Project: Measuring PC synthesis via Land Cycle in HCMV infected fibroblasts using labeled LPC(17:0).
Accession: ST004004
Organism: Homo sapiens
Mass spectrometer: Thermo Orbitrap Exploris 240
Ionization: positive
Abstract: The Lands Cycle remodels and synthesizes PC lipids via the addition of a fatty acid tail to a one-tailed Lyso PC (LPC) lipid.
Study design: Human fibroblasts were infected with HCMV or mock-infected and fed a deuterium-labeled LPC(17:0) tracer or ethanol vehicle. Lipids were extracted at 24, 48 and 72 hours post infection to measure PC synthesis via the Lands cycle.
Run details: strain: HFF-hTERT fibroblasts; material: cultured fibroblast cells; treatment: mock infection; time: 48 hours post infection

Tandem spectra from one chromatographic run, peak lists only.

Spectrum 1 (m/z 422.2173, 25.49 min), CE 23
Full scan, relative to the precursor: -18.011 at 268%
127.974 : 95
151.197 : 100
161.135 : 92
357.318 : 97
400.370 : 96

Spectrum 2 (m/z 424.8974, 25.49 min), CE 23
95.122 : 96
257.916 : 90
284.935 : 90
352.842 : 100
375.194 : 93

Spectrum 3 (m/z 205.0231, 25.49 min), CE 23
76.902 : 10
88.978 : 21
103.012 : 11
103.039 : 12
205.023 : 100

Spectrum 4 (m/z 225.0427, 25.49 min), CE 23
60.955 : 17
225.043 : 100

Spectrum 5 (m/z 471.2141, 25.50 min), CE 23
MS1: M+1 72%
103.907 : 19
365.823 : 19
368.998 : 19
415.931 : 20
471.214 : 100

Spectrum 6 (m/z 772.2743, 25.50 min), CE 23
181.898 : 88
323.208 : 80
372.696 : 100
485.944 : 86
493.668 : 70
647.556 : 81

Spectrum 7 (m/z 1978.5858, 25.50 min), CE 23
168.407 : 87
205.433 : 78
213.074 : 75
220.849 : 92
222.494 : 82
304.634 : 83
533.584 : 74
727.519 : 77
849.665 : 71
1165.164 : 80
1289.489 : 79
1449.032 : 82
1910.844 : 100
1952.595 : 94

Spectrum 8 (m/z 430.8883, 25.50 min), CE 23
113.957 : 25
119.884 : 33
305.785 : 31
320.731 : 31
332.163 : 34
343.016 : 35
361.026 : 100

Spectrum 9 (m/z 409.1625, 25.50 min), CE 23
112.151 : 23
112.862 : 23
309.083 : 22
409.162 : 100

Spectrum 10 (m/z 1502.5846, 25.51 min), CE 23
190.908 : 92
210.250 : 100
278.741 : 98
327.012 : 90
494.502 : 84
553.365 : 86

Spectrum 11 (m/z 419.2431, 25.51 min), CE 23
55.939 : 85
152.899 : 79
211.801 : 100
285.757 : 85
350.894 : 95

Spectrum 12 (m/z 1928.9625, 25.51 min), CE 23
160.123 : 79
189.025 : 82
219.103 : 100
271.253 : 76
601.020 : 91
608.471 : 79
676.679 : 96
1028.555 : 84
1923.461 : 95

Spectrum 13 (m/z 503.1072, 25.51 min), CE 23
63.008 : 19
78.067 : 22
149.045 : 31
167.056 : 37
169.910 : 25
221.084 : 21
281.051 : 29
299.061 : 100
307.028 : 21
322.303 : 19
359.027 : 22
399.837 : 23
415.036 : 83
458.266 : 21

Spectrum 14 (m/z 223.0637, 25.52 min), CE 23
55.910 : 12
193.111 : 12
203.071 : 12
223.064 : 100

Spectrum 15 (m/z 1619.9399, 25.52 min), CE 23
194.718 : 84
213.403 : 87
229.923 : 80
345.344 : 82
347.193 : 78
347.999 : 74
355.679 : 95
364.582 : 100
497.232 : 78
503.120 : 81

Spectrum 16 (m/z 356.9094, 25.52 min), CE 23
64.907 : 89
77.042 : 95
82.986 : 87
91.075 : 86
108.096 : 100

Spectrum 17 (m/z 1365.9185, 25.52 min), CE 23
202.066 : 100
320.987 : 53
597.431 : 69
747.505 : 63
859.655 : 56
1346.052 : 70

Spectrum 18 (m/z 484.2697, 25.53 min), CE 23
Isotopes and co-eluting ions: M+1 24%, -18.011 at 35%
108.041 : 41
115.046 : 42
173.176 : 38
181.196 : 45
216.131 : 37
262.031 : 38
280.699 : 40
302.963 : 36
452.904 : 44
484.275 : 100

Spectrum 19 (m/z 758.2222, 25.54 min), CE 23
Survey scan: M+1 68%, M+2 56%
149.045 : 6
167.056 : 9
221.085 : 11
225.043 : 9
239.095 : 21
281.051 : 27
295.103 : 10
299.062 : 100
341.018 : 6
355.070 : 34
359.028 : 32
415.037 : 36
429.088 : 66
503.107 : 52
758.218 : 5

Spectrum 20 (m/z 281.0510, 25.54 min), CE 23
95.912 : 34
134.910 : 29
242.843 : 32
281.051 : 100

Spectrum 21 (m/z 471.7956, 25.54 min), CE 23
54.033 : 93
181.911 : 100
330.758 : 82

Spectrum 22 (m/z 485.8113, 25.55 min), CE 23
75.084 : 71
94.024 : 82
101.059 : 84
180.886 : 100
225.086 : 82
295.281 : 77
325.059 : 69
337.725 : 86
338.187 : 74
389.077 : 84

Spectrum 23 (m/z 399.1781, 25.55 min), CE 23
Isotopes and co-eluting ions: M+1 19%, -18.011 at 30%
75.084 : 2
99.036 : 2
101.973 : 2
104.050 : 2
158.038 : 2
160.207 : 2
191.088 : 2
194.940 : 3
282.731 : 2
399.178 : 100

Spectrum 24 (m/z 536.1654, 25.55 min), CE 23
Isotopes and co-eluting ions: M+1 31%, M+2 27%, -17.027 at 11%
85.034 : 21
88.978 : 17
136.090 : 19
281.052 : 23
299.062 : 100
320.119 : 18
415.037 : 53
454.928 : 18
472.465 : 19
503.108 : 53
508.262 : 18

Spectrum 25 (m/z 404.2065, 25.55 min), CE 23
68.925 : 61
81.047 : 63
89.893 : 80
132.891 : 59
286.319 : 100
389.903 : 68

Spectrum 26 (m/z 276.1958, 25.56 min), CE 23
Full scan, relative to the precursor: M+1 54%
64.013 : 33
107.932 : 30
150.162 : 34
180.841 : 32
196.840 : 32
198.894 : 29
234.185 : 61
235.988 : 35
271.089 : 35
276.195 : 100

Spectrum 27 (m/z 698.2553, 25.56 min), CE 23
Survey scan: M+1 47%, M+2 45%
103.931 : 31
168.965 : 32
220.130 : 37
221.085 : 65
239.095 : 48
295.103 : 100
296.322 : 33
299.060 : 42
369.122 : 98

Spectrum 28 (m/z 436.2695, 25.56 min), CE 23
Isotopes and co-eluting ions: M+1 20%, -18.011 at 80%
102.663 : 87
228.073 : 100
388.641 : 93

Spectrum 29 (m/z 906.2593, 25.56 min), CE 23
157.124 : 36
163.052 : 30
202.089 : 48
316.283 : 32
355.045 : 33
355.070 : 88
429.090 : 100
470.294 : 29
550.710 : 30
829.864 : 38

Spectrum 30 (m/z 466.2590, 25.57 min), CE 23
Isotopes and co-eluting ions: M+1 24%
62.925 : 99
74.975 : 89
289.926 : 90
303.788 : 99
433.693 : 100

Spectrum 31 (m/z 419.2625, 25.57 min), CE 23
53.449 : 78
56.671 : 70
60.837 : 84
63.092 : 70
73.582 : 96
83.275 : 68
116.805 : 78
194.669 : 76
204.026 : 93
249.531 : 100
350.893 : 78

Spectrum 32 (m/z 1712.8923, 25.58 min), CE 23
155.945 : 83
177.641 : 73
198.088 : 100
392.479 : 84
435.314 : 96
449.117 : 88
639.948 : 78
723.605 : 91
1086.696 : 83

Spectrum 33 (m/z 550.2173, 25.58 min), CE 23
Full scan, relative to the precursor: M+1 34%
81.939 : 90
82.925 : 100
270.785 : 88
433.377 : 100
467.972 : 99

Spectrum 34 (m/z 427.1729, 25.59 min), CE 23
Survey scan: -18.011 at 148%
62.003 : 18
73.078 : 17
147.105 : 16
352.246 : 21
427.173 : 100

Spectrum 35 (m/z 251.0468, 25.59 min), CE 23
117.091 : 16
121.920 : 14
135.081 : 35
158.806 : 15
251.047 : 100

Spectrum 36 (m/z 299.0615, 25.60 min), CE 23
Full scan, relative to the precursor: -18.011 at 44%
57.016 : 47
60.084 : 35
76.080 : 34
88.978 : 41
97.918 : 38
208.144 : 38
299.061 : 100

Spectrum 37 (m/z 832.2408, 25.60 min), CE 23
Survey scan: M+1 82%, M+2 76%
99.076 : 7
107.967 : 7
119.024 : 6
212.007 : 7
221.085 : 8
239.095 : 15
281.051 : 13
299.062 : 23
308.366 : 6
355.070 : 100
363.186 : 6
408.781 : 7
415.038 : 13
429.089 : 17
708.928 : 6

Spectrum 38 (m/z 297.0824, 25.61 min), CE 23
56.973 : 82
88.978 : 70
101.961 : 77
105.106 : 82
107.994 : 76
160.054 : 79
281.050 : 100

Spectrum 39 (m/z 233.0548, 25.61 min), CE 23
53.987 : 15
57.942 : 17
76.944 : 14
105.987 : 14
121.966 : 17
202.089 : 28
218.192 : 16
233.055 : 100

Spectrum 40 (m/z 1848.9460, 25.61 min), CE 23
158.629 : 84
232.099 : 86
318.962 : 90
336.927 : 96
797.628 : 97
811.522 : 100
1115.806 : 89
